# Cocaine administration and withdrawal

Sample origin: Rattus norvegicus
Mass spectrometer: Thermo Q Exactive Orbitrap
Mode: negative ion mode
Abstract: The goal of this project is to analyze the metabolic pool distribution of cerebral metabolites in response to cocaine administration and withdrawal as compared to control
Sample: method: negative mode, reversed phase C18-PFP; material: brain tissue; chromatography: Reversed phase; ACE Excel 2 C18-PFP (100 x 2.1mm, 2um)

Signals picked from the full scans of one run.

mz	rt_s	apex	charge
429.0	359	6.3e3	-
271.2	359	5.5e3	-
91.0	359	2.2e4	-
926.3	359	1.7e4	-
911.1	359	1.6e4	-
406.6	359	1.5e4	-
87.0	359	1.4e4	-
912.7	359	1.4e4	-
375.3	359	1.3e4	-
966.9	359	1.2e4	-
674.5	359	1.2e4	-
823.7	359	1.2e4	-
449.5	359	1.2e4	-
972.9	359	1.1e4	-
852.7	359	1.1e4	-
335.3	359	1.1e4	-
563.6	359	1.1e4	-
743.9	359	1.0e4	-
616.5	359	1.0e4	-
908.6	359	1.0e4	-
932.5	359	9.9e3	-
710.5	359	9.1e3	-
201.1	359	8.2e3	-
716.9	359	7.8e3	-
783.5	359	7.7e3	1
319.4	359	7.1e3	-
348.4	359	6.8e3	-
742.5	359	6.6e3	-
750.6	359	6.4e3	-
937.8	359	6.4e3	-
197.1	359	6.0e3	-
419.6	360	3.6e4	-
661.7	360	3.3e4	-
356.5	360	3.0e4	-
870.6	360	1.8e4	-
376.1	360	1.8e4	-
762.7	360	1.5e4	-
404.5	360	1.3e4	-
441.2	360	9.4e3	-
637.4	360	9.4e3	-
693.6	360	8.1e3	-
105.0	360	6.0e3	-
535.6	360	2.8e4	-
909.5	360	1.4e4	-
931.9	360	1.2e4	-
804.8	360	1.1e4	-
837.6	360	1.0e4	-
881.9	360	9.9e3	-
941.8	360	8.5e3	-
856.7	360	8.3e3	-
537.5	360	7.6e3	-
453.4	360	7.0e3	-
619.0	360	6.8e3	-
993.7	360	6.5e3	-
990.3	361	2.5e4	1
665.8	361	2.1e4	-
604.7	361	1.5e4	-
933.8	361	1.5e4	-
930.2	361	1.4e4	-
955.0	361	1.4e4	-
942.7	361	1.3e4	-
418.5	361	1.2e4	-
384.7	361	8.4e3	-
231.2	361	8.1e3	-
381.4	361	7.5e3	-
772.8	361	7.1e3	-
603.6	361	6.9e3	-
764.7	361	6.7e3	-
340.5	361	5.9e3	-
587.1	361	5.9e3	-
830.9	361	2.0e4	-
953.1	361	1.8e4	1
435.3	361	1.1e4	1
686.7	361	1.1e4	-
869.6	361	9.0e3	-
795.7	361	8.4e3	-
507.5	361	7.8e3	-
123.0	361	7.7e3	-
813.6	361	7.6e3	-
935.4	361	7.4e3	-
365.5	361	6.9e3	-
172.3	361	6.2e3	-
947.0	361	5.6e3	-
447.5	362	2.4e4	-
781.9	362	1.9e4	-
912.2	362	1.8e4	1
452.4	362	1.8e4	-
919.5	362	1.5e4	-
370.7	362	1.5e4	-
394.5	362	1.4e4	-
363.3	362	1.1e4	-
945.2	362	1.1e4	-
669.5	362	9.5e3	-
744.6	362	7.5e3	-
880.1	362	7.0e3	-
414.4	362	6.1e3	-
828.9	362	1.9e4	-
630.8	362	1.7e4	-
622.8	362	1.7e4	-
736.6	362	1.7e4	1
953.6	362	1.6e4	-
900.5	362	1.5e4	-
639.5	362	1.2e4	-
699.5	362	1.1e4	-
650.8	362	1.1e4	-
668.8	362	1.1e4	-
923.5	362	9.5e3	-
968.5	362	7.4e3	1
792.9	362	5.9e3	-
357.6	362	5.6e3	-
898.5	362	3.4e4	-
371.2	362	1.7e4	-
984.9	362	9.2e3	-
709.6	362	9.0e3	-
691.5	362	8.7e3	-
822.0	362	8.2e3	-
592.8	362	8.1e3	-
356.9	362	7.8e3	-
906.7	362	7.8e3	-
749.9	362	7.1e3	-
400.9	362	6.8e3	-
239.1	362	5.6e3	-
129.0	363	2.0e4	-
971.1	363	1.6e4	-
932.8	363	1.6e4	-
676.6	363	1.4e4	-
864.6	363	1.3e4	-
852.5	363	1.3e4	-
805.7	363	1.2e4	-
952.1	363	1.2e4	-
706.7	363	9.3e3	-
675.7	363	8.7e3	-
685.7	363	8.2e3	-
589.5	363	7.1e3	-
997.9	363	6.4e3	-
794.2	363	5.9e3	-
846.7	363	2.0e4	-
827.7	363	1.7e4	-
830.5	363	1.4e4	-
845.5	363	1.3e4	-
741.3	363	8.5e3	-
619.8	363	5.7e3	-
872.1	364	3.0e4	-
865.4	364	1.4e4	-
819.8	364	1.3e4	-
960.7	364	1.2e4	-
995.0	364	1.2e4	-
854.7	364	1.1e4	-
937.2	364	1.0e4	-
364.4	364	1.0e4	-
709.0	364	9.8e3	-
985.6	364	7.6e3	-
746.4	364	6.4e3	-
590.9	364	5.8e3	-
658.6	364	3.9e4	-
868.8	364	1.4e4	-
716.8	364	1.0e4	-
920.6	364	9.6e3	-
987.2	364	8.5e3	-
636.9	364	7.7e3	-
816.9	364	6.8e3	-
425.4	364	6.6e3	-
844.3	364	6.4e3	-
996.9	364	6.1e3	-
802.8	364	5.5e3	-
917.1	365	2.0e4	-
392.6	365	1.9e4	-
938.8	365	1.4e4	1
835.7	365	1.3e4	-
690.0	365	1.1e4	-
975.2	365	1.0e4	-
429.3	365	8.5e3	-
800.6	365	8.0e3	-
508.8	365	7.7e3	-
998.9	365	6.5e3	-
127.1	365	5.9e3	-
402.5	365	2.1e4	-
343.3	365	1.8e4	1
829.7	365	1.7e4	-
280.6	365	1.6e4	-
892.6	365	1.6e4	-
972.3	365	1.5e4	-
836.6	365	1.4e4	1
904.3	365	1.2e4	-
964.7	365	1.1e4	-
929.5	365	1.0e4	-
740.6	365	9.6e3	-
950.2	365	8.4e3	-
967.9	365	7.4e3	-
983.9	365	6.9e3	-
187.1	365	6.5e3	-
403.4	365	3.5e4	-
955.9	365	2.2e4	-
311.3	365	2.0e4	1
908.5	365	1.7e4	-
431.5	365	8.7e3	-
652.7	365	8.3e3	-
433.5	365	6.4e3	-
970.2	365	5.8e3	-
231.2	365	5.4e3	-
